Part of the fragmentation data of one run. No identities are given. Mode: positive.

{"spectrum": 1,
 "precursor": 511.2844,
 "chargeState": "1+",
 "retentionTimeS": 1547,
 "mz": [83.048, 91.056, 93.028, 97.076, 105.070, 107.083, 121.092, 127.076, 133.025, 137.094, 138.057, 139.084, 149.054, 162.055, 163.061, 164.028, 168.067, 171.071, 175.143, 178.091, 189.133, 209.085, 213.158, 220.063, 221.094, 241.149, 263.106, 265.190, 267.211, 277.155, 278.076, 287.166, 321.156, 363.178, 401.254, 407.215],
 "height": [685, 221, 175, 999, 449, 765, 146, 270, 178, 179, 741, 276, 599, 195, 143, 306, 451, 129, 307, 133, 395, 175, 686, 228, 155, 258, 327, 255, 237, 167, 127, 148, 205, 275, 140, 338]}

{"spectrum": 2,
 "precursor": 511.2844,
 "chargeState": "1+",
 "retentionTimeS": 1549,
 "mz": [69.029, 73.026, 73.063, 87.038, 89.054, 95.081, 100.036, 101.093, 109.097, 123.117, 134.058, 136.044, 138.888, 145.105, 155.048, 160.119, 184.112, 189.043, 191.085, 201.165, 214.084, 218.077, 224.058, 239.178, 241.163, 253.151, 269.194, 270.066, 293.192, 300.195, 309.193, 311.189, 374.153, 386.226, 430.213, 438.987],
 "height": [365, 180, 471, 453, 316, 208, 507, 194, 318, 302, 186, 365, 223, 251, 170, 999, 775, 175, 407, 669, 243, 446, 270, 434, 419, 634, 194, 369, 176, 232, 180, 413, 310, 218, 181, 256]}

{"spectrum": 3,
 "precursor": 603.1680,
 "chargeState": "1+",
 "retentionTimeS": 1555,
 "mz": [67.056, 83.050, 83.082, 84.043, 96.044, 112.040, 113.057, 113.992, 119.085, 126.054, 129.053, 136.116, 137.063, 153.060, 162.068, 163.071, 163.112, 174.026, 187.105, 192.031, 203.082, 213.091, 215.139, 216.030, 223.110, 234.042, 253.152, 255.100, 262.058, 273.107, 279.140, 326.910, 328.036],
 "height": [457, 852, 556, 402, 550, 452, 123, 208, 137, 999, 97, 43, 72, 208, 591, 46, 67, 66, 221, 420, 489, 272, 130, 46, 72, 483, 175, 266, 117, 234, 175, 39, 738]}

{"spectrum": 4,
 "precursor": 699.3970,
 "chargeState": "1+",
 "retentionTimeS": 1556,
 "mz": [67.053, 84.080, 88.039, 99.043, 111.079, 122.060, 123.083, 124.069, 127.069, 128.022, 130.049, 130.102, 141.084, 142.040, 144.065, 147.118, 149.069, 150.053, 151.108, 152.070, 154.028, 165.136, 167.085, 167.199, 169.118, 182.017, 249.074, 249.119, 252.228, 270.233, 271.060, 271.205, 285.093, 299.095, 303.100, 412.154],
 "height": [61, 46, 84, 129, 217, 529, 163, 47, 40, 58, 999, 23, 71, 136, 261, 53, 74, 278, 150, 72, 62, 138, 45, 23, 90, 46, 39, 32, 265, 120, 31, 30, 87, 104, 68, 28]}

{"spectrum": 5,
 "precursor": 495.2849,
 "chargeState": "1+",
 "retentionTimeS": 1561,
 "mz": [80.045, 81.050, 93.066, 97.028, 117.072, 121.099, 122.061, 134.057, 135.081, 138.058, 139.088, 140.064, 145.067, 145.100, 164.066, 165.071, 166.046, 172.086, 185.125, 189.086, 201.161, 202.075, 203.112, 203.185, 209.129, 211.121, 211.149, 236.086, 249.085, 253.201, 283.719, 305.028, 323.903, 363.252, 413.238, 459.277],
 "height": [465, 629, 442, 319, 123, 207, 598, 83, 230, 113, 75, 126, 773, 999, 72, 961, 431, 128, 219, 141, 95, 330, 438, 381, 237, 190, 137, 148, 73, 86, 99, 95, 83, 119, 279, 269]}

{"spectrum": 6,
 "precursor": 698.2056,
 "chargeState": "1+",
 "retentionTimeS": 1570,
 "mz": [96.039, 111.053, 114.057, 118.029, 119.084, 123.112, 126.052, 145.054, 147.047, 153.063, 156.009, 170.023, 173.116, 194.034, 195.070, 200.034, 201.241, 210.011, 226.014, 230.136, 252.030, 255.096, 255.291, 264.853, 268.017, 268.248, 270.037, 270.147, 270.221, 273.099, 280.019, 311.208, 339.066, 363.233, 364.264, 495.289],
 "height": [145, 210, 71, 52, 158, 105, 173, 64, 133, 180, 47, 151, 38, 31, 48, 51, 35, 83, 210, 107, 779, 102, 37, 179, 354, 34, 999, 66, 52, 137, 38, 69, 96, 62, 44, 115]}

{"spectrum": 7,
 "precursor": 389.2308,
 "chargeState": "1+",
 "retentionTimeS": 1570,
 "mz": [81.069, 95.085, 95.106, 96.067, 109.064, 111.051, 127.034, 129.067, 149.089, 161.057, 161.092, 173.131, 199.105, 219.105, 241.121, 251.185],
 "height": [52, 170, 102, 151, 534, 224, 999, 438, 432, 95, 524, 323, 164, 393, 144, 119]}

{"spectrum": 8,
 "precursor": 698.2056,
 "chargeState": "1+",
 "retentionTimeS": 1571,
 "mz": [57.066, 71.084, 83.050, 84.043, 96.042, 102.063, 112.059, 126.054, 127.037, 162.024, 162.072, 210.023, 213.085, 215.117, 219.068, 226.030, 228.029, 236.120, 244.015, 246.034, 251.046, 252.031, 252.979, 270.044, 270.330, 270.727, 282.272, 284.192, 293.054, 311.049, 313.278, 458.112, 522.124],
 "height": [286, 109, 231, 733, 248, 85, 659, 507, 153, 138, 331, 103, 250, 301, 200, 425, 334, 82, 162, 54, 454, 899, 30, 999, 58, 50, 150, 119, 151, 79, 332, 100, 36]}

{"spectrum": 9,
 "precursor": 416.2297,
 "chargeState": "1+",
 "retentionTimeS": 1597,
 "mz": [57.031, 69.036, 71.049, 85.028, 91.052, 92.056, 100.049, 106.968, 107.085, 111.043, 117.068, 119.084, 119.995, 120.093, 131.066, 135.080, 158.973, 202.102, 219.084, 327.273],
 "height": [92, 207, 38, 181, 198, 10, 17, 13, 311, 115, 98, 999, 42, 140, 53, 99, 55, 161, 17, 56]}

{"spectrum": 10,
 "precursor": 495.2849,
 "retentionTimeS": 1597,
 "mz": [70.064, 80.944, 81.032, 83.045, 97.074, 105.029, 107.088, 129.087, 133.104, 135.043, 146.879, 151.057, 157.095, 164.071, 165.070, 166.045, 177.129, 181.097, 225.081, 245.099, 249.059, 265.247, 279.177, 281.177, 317.171, 344.239, 372.246, 388.232, 434.283, 442.239],
 "height": [98, 44, 337, 53, 788, 442, 119, 431, 365, 261, 154, 176, 329, 101, 999, 101, 111, 178, 160, 652, 421, 68, 95, 44, 76, 241, 169, 130, 81, 149]}

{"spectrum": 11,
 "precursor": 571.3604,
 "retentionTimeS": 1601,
 "mz": [69.034, 69.065, 71.051, 97.027, 97.043, 105.034, 107.089, 109.103, 118.072, 123.114, 125.084, 127.035, 129.082, 131.084, 133.063, 137.051, 139.065, 145.091, 159.073, 163.145, 173.089, 173.131, 185.096, 189.124, 197.080, 209.144, 216.096, 217.117, 235.116, 242.158, 243.147, 255.170, 305.187],
 "height": [315, 285, 228, 118, 80, 741, 315, 111, 149, 63, 550, 999, 267, 47, 411, 64, 172, 94, 133, 180, 56, 706, 368, 207, 250, 205, 55, 228, 55, 154, 94, 158, 529]}

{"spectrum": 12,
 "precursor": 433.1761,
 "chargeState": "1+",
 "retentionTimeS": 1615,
 "mz": [57.033, 63.000, 83.047, 83.082, 91.048, 103.053, 107.084, 117.077, 119.085, 133.061, 135.081, 136.079],
 "height": [46, 76, 157, 23, 63, 141, 108, 109, 999, 61, 464, 17]}

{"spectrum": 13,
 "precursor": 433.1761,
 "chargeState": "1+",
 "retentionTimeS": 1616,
 "mz": [73.026, 77.038, 91.051, 105.005, 107.082, 119.084, 119.866, 119.995, 133.059, 135.074, 135.862, 147.011],
 "height": [26, 43, 157, 45, 37, 999, 19, 17, 89, 138, 15, 56]}

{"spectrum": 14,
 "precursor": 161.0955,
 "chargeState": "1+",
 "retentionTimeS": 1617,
 "mz": [91.056, 105.066, 116.064, 116.101, 117.067, 121.065, 131.049, 133.059, 133.094, 143.075, 146.070, 161.093],
 "height": [96, 137, 42, 9, 50, 16, 136, 37, 89, 10, 230, 999]}

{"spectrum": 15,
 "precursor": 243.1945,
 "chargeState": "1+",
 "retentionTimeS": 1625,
 "mz": [102.092, 113.059, 202.101, 215.105],
 "height": [388, 999, 32, 59]}

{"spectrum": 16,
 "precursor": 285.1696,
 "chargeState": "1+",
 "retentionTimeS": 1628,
 "mz": [119.000, 121.014, 203.094, 242.194],
 "height": [197, 999, 282, 63]}

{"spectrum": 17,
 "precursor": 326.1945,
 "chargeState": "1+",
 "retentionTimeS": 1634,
 "mz": [104.977, 121.012, 203.091, 285.164],
 "height": [19, 999, 448, 120]}

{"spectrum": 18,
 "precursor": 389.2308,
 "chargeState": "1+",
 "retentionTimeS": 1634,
 "mz": [61.032, 77.040, 85.067, 93.069, 95.082, 99.042, 115.056, 121.099, 123.085, 129.066, 130.075, 143.082, 144.085, 145.091, 149.039, 149.091, 173.131, 187.109, 198.106, 203.108, 205.083, 207.029, 208.191, 217.089, 223.058, 281.050],
 "height": [61, 138, 328, 506, 597, 512, 308, 80, 354, 273, 44, 176, 61, 211, 213, 80, 583, 455, 519, 196, 334, 999, 105, 248, 455, 723]}

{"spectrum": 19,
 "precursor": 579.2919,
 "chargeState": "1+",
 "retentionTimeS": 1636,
 "mz": [57.071, 149.017, 301.137, 521.981],
 "height": [268, 286, 999, 55]}

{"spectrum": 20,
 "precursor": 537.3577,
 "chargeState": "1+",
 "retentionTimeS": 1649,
 "mz": [67.056, 69.035, 81.070, 93.070, 95.081, 96.044, 104.105, 109.059, 109.100, 111.076, 115.034, 119.090, 124.993, 125.088, 128.062, 131.084, 147.080, 148.124, 150.889, 155.091, 157.101, 162.124, 173.127, 184.076, 185.073, 189.127, 199.106, 201.128, 211.101, 231.172, 231.237, 233.151, 251.131, 273.154, 285.173],
 "height": [48, 64, 357, 160, 116, 62, 87, 44, 999, 276, 28, 82, 82, 71, 66, 150, 99, 26, 17, 19, 187, 34, 86, 735, 12, 26, 12, 106, 34, 150, 21, 52, 19, 92, 21]}

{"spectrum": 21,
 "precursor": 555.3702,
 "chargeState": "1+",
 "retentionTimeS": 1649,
 "mz": [55.051, 67.054, 91.055, 93.069, 95.088, 97.027, 109.099, 110.072, 111.078, 119.043, 121.103, 125.094, 127.034, 133.064, 133.098, 141.054, 141.088, 145.102, 151.107, 157.094, 159.078, 159.109, 161.131, 173.094, 174.114, 187.144, 189.126, 201.119, 207.113, 209.121, 221.124, 223.154, 225.120, 241.148, 250.161, 255.168],
 "height": [430, 176, 113, 197, 126, 185, 999, 159, 202, 310, 120, 239, 137, 288, 137, 236, 214, 358, 224, 108, 108, 101, 321, 142, 147, 122, 192, 167, 269, 351, 153, 216, 161, 159, 104, 109]}

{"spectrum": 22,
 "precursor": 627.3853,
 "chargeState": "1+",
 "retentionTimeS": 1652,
 "mz": [80.018, 160.046, 217.048, 217.118, 253.125, 327.199, 343.218, 354.174, 357.202, 369.203, 371.169, 381.181, 383.222, 386.247, 386.722, 399.239, 401.276, 443.242, 445.434, 479.327, 483.307],
 "height": [77, 117, 262, 160, 83, 47, 150, 152, 85, 164, 213, 87, 58, 217, 18, 19, 73, 999, 41, 145, 42]}

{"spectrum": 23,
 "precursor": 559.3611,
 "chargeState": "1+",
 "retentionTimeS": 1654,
 "mz": [55.055, 69.032, 73.064, 83.049, 87.041, 93.067, 107.046, 107.084, 109.065, 111.073, 113.092, 119.084, 121.095, 134.104, 145.103, 147.079, 149.097, 154.053, 155.068, 157.096, 159.112, 161.093, 161.122, 169.099, 173.132, 175.146, 183.112, 187.146, 197.127, 213.114, 215.140, 217.124, 263.141, 273.177, 283.126, 301.129],
 "height": [999, 64, 75, 555, 115, 116, 91, 202, 202, 204, 67, 95, 60, 118, 171, 108, 117, 95, 112, 101, 67, 177, 125, 87, 122, 57, 84, 237, 89, 55, 193, 88, 149, 83, 60, 93]}

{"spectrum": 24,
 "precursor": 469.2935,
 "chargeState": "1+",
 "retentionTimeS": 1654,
 "mz": [69.069, 81.069, 86.021, 111.073, 144.095, 157.125, 193.095, 255.215, 339.188],
 "height": [999, 198, 50, 623, 166, 369, 192, 90, 191]}

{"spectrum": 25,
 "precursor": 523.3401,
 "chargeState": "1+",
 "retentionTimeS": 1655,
 "mz": [55.053, 79.051, 99.073, 105.072, 109.101, 111.079, 121.100, 123.080, 129.060, 131.085, 157.090, 159.114, 183.086, 183.115, 184.081, 195.116, 208.084, 225.123, 235.153, 242.121, 279.136, 280.307, 293.178, 321.226, 328.853, 470.412],
 "height": [999, 470, 227, 512, 159, 231, 489, 268, 157, 186, 38, 179, 56, 274, 78, 54, 305, 275, 204, 372, 149, 101, 202, 82, 67, 87]}

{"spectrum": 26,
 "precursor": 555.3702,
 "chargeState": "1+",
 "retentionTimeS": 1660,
 "mz": [83.048, 89.023, 89.054, 91.054, 93.073, 97.026, 105.068, 107.098, 111.044, 121.098, 123.044, 123.079, 125.090, 131.081, 135.087, 145.098, 149.087, 151.113, 156.103, 159.074, 167.142, 181.107, 183.114, 185.124, 191.134, 201.087, 205.128, 211.058, 212.114, 217.154, 226.136, 231.116, 267.142, 273.155, 300.167, 394.265],
 "height": [517, 641, 243, 446, 487, 349, 465, 464, 133, 240, 173, 748, 265, 371, 604, 361, 191, 460, 133, 134, 324, 126, 409, 999, 304, 215, 240, 301, 312, 223, 270, 107, 551, 248, 140, 107]}

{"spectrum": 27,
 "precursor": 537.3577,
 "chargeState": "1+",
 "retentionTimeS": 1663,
 "mz": [69.031, 71.081, 81.066, 86.093, 93.066, 95.082, 104.103, 108.055, 109.098, 121.098, 123.041, 123.120, 136.070, 137.098, 145.101, 157.097, 166.068, 169.092, 173.093, 173.137, 177.092, 184.066, 195.113, 217.111, 225.123, 227.171, 231.167, 243.135, 255.166, 289.182, 392.724],
 "height": [200, 114, 156, 325, 319, 999, 37, 89, 194, 348, 56, 164, 121, 251, 382, 577, 111, 173, 67, 44, 130, 564, 76, 237, 52, 470, 499, 195, 95, 159, 87]}

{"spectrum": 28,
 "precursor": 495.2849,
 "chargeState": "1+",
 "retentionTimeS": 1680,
 "mz": [93.067, 95.055, 97.072, 123.041, 138.052, 139.179, 150.050, 150.073, 165.071, 166.057, 181.088, 195.776, 269.188, 375.219, 442.236],
 "height": [999, 161, 622, 85, 441, 60, 136, 87, 76, 165, 463, 43, 732, 204, 183]}

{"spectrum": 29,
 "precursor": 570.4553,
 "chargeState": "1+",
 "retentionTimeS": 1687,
 "mz": [73.047, 89.061, 131.072, 133.083, 239.163, 511.739],
 "height": [219, 999, 249, 528, 46, 136]}

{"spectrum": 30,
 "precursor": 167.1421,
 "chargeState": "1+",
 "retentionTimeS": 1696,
 "mz": [57.034, 107.083, 109.099, 111.086, 149.128, 167.142],
 "height": [999, 363, 554, 116, 296, 420]}

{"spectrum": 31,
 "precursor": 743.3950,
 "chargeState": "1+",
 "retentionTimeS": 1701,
 "mz": [116.075, 116.102, 123.074, 131.085, 215.136, 283.172, 327.191, 398.287, 399.276, 425.244, 442.366, 443.230, 443.361, 445.091, 551.351, 577.330, 592.366, 701.356],
 "height": [75, 39, 98, 145, 198, 26, 58, 118, 44, 17, 44, 999, 63, 24, 86, 62, 17, 15]}

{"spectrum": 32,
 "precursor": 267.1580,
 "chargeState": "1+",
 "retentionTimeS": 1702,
 "mz": [93.067, 119.084, 125.089, 127.038, 131.083, 133.104, 134.033, 148.949, 169.042, 171.109, 176.085],
 "height": [999, 198, 227, 515, 545, 191, 94, 47, 297, 169, 291]}

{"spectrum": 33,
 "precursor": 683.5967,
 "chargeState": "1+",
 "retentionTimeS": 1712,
 "mz": [55.019, 89.004, 105.035, 105.065, 115.024, 116.021, 117.058, 333.040, 581.243],
 "height": [884, 999, 205, 58, 895, 270, 243, 79, 259]}

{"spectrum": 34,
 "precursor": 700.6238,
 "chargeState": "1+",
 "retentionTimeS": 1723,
 "mz": [55.017, 61.015, 89.003, 104.999, 105.029, 115.023, 143.015],
 "height": [999, 145, 360, 107, 28, 55, 383]}

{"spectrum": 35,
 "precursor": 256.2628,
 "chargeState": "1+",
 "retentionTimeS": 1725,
 "mz": [58.076, 74.053, 102.089, 116.102, 130.122, 238.046],
 "height": [84, 58, 280, 33, 222, 999]}

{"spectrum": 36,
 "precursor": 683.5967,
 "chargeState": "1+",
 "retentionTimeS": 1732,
 "mz": [55.017, 89.004, 115.024, 143.014, 210.756],
 "height": [999, 396, 106, 215, 37]}

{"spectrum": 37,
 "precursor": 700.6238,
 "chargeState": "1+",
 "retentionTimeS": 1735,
 "mz": [55.017, 89.005, 115.021, 133.027, 143.013, 143.932, 145.894, 281.053, 600.403],
 "height": [999, 184, 493, 18, 435, 12, 88, 20, 15]}

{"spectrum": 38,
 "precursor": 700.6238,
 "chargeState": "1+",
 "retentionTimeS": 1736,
 "mz": [55.019, 56.007, 57.072, 70.993, 71.086, 73.031, 89.006, 97.096, 98.102, 115.020, 120.968, 143.010, 538.456],
 "height": [999, 16, 11, 14, 40, 53, 92, 163, 140, 251, 86, 122, 37]}

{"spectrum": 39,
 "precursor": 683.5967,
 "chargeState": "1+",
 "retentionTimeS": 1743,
 "mz": [55.015, 89.000, 115.017, 143.015, 229.803, 588.405],
 "height": [509, 89, 113, 33, 31, 999]}

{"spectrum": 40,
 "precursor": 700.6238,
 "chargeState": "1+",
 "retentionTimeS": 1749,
 "mz": [55.018, 57.065, 71.083, 73.028, 87.024, 89.005, 115.022, 123.114, 143.014, 143.147, 164.004, 299.282, 503.379, 559.515],
 "height": [999, 65, 15, 45, 180, 875, 420, 48, 578, 37, 254, 53, 41, 67]}

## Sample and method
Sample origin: Streptomyces sp.
Acquired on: 6530A Q-TOF LC/MS
Study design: Extracts of environmental Streptomyces and Nocardia actinobacterial isolates from Mexico were profiled by LC-MS/MS for natural products discovery. The design is a survey of isolates without treatment groups.
Project: Mexican Actinobacterial Isolates
Tags: Streptomyces, Nocardia, Natural products
MassIVE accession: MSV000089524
